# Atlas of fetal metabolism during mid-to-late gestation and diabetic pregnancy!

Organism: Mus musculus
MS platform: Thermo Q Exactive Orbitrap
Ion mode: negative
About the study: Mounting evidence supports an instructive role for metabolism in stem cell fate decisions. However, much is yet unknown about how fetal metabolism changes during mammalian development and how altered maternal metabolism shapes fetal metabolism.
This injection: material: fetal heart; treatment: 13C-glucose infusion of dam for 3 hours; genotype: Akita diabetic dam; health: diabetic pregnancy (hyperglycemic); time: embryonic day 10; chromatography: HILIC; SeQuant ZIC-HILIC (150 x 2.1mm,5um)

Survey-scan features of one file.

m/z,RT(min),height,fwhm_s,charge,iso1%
182.992,24.23,1.0e5,40,-,-
540.832,24.23,1.3e4,188,-,-
79.956,24.29,2.5e4,29,-,-
94.970,24.29,2.1e4,76,-,-
167.053,24.29,1.8e4,129,-,-
182.989,24.35,1.1e5,18,-,-
184.932,24.35,3.6e4,51,-,-
166.061,24.41,1.6e4,36,-,-
462.855,24.47,1.3e4,116,-,-
94.990,24.53,2.3e4,76,-,-
169.086,24.53,1.3e4,40,-,-
169.134,24.53,1.3e4,114,-,-
182.900,24.59,1.1e5,25,-,-
184.988,24.59,4.5e4,58,-,-
440.873,24.59,3.3e4,177,-,-
301.932,24.59,2.2e4,148,-,-
237.134,24.59,1.6e4,22,-,-
480.865,24.59,1.6e4,177,-,-
165.998,24.59,1.3e4,25,-,-
183.029,24.65,1.6e5,91,-,-
380.906,24.65,5.5e4,166,-,-
95.004,24.65,2.5e4,144,-,-
184.928,24.65,2.1e4,105,-,-
184.952,24.71,3.9e4,84,-,-
484.880,24.71,1.7e4,134,-,-
424.913,24.71,1.5e4,162,-,-
518.850,24.83,1.3e4,148,-,-
182.934,24.89,1.1e5,18,-,-
94.992,24.89,4.2e4,18,-,-
184.893,24.89,3.2e4,69,-,-
240.161,24.89,1.5e4,226,-,-
182.991,24.95,1.3e5,51,-,-
241.965,24.95,2.6e4,163,-,-
166.077,24.95,2.3e4,73,-,-
381.906,25.01,1.5e4,159,-,-
94.970,25.08,1.9e4,44,-,-
169.122,25.08,1.2e4,184,-,-
182.938,25.13,1.3e5,44,-,-
185.027,25.13,6.1e4,58,-,-
166.031,25.13,2.1e4,40,-,-
184.952,25.20,3.8e4,61,-,-
166.110,25.26,2.8e4,58,-,-
194.906,25.26,1.8e4,115,-,-
169.086,25.26,1.4e4,29,-,-
346.936,25.26,1.2e4,155,-,-
95.005,25.32,1.3e4,33,-,-
182.899,25.38,1.2e5,36,-,-
167.053,25.38,2.0e4,29,-,-
185.030,25.38,1.3e4,33,-,-
182.980,25.44,4.5e4,221,-,-
165.996,25.44,2.2e4,36,-,-
94.955,25.44,1.9e4,25,-,-
166.060,25.44,1.9e4,149,-,-
423.917,25.50,1.3e4,123,-,-
182.896,25.56,1.1e5,21,-,-
182.998,25.56,5.8e4,65,-,-
184.994,25.56,2.0e4,221,-,-
237.134,25.56,1.8e4,61,-,-
169.086,25.62,1.4e4,106,-,-
280.208,25.68,1.2e4,64,-,-
106.040,25.73,1.2e5,18,-,-
182.930,25.73,6.3e4,64,-,-
109.040,25.73,2.6e4,18,-,-
166.046,25.73,1.9e4,137,-,-
469.013,25.73,1.2e4,145,-,-
167.053,25.79,2.3e4,29,-,-
182.957,25.85,1.2e5,14,-,-
183.031,25.91,1.1e5,43,-,-
184.943,25.97,1.6e4,218,-,-
94.992,26.03,3.9e4,39,-,-
95.004,26.03,1.6e4,64,-,-
166.111,26.09,2.1e4,39,-,-
182.991,26.39,1.3e5,70,-,-
184.988,26.39,4.4e4,43,-,-
184.952,26.39,3.9e4,114,-,-
184.895,26.39,3.8e4,64,-,-
182.982,26.39,3.6e4,25,-,-
166.077,26.39,2.5e4,43,-,-
182.943,26.39,1.9e4,42,-,-
184.967,26.50,8.8e4,176,-,-
182.979,26.57,3.5e4,18,-,-
182.935,26.62,1.3e5,56,-,-
94.992,26.62,3.5e4,21,-,-
184.944,26.62,1.5e4,32,-,-
94.969,26.62,1.3e4,92,-,-
412.987,26.80,1.4e4,295,-,-
165.997,26.86,2.5e4,81,-,-
94.969,26.91,1.5e4,28,-,-
182.938,26.97,1.1e5,42,-,-
183.028,26.97,1.1e5,21,-,-
184.989,26.97,4.4e4,38,-,-
184.936,26.97,3.5e4,81,-,-
166.078,26.97,2.7e4,42,-,-
184.926,26.97,2.0e4,49,-,-
182.988,27.09,1.1e5,56,-,-
182.899,27.09,1.1e5,32,-,-
184.932,27.15,4.3e4,60,-,-
167.053,27.15,2.1e4,81,-,-
166.046,27.15,2.1e4,103,-,-
185.028,27.33,4.5e4,35,-,-
94.992,27.39,2.4e4,25,-,-
184.896,27.44,2.8e4,18,-,-
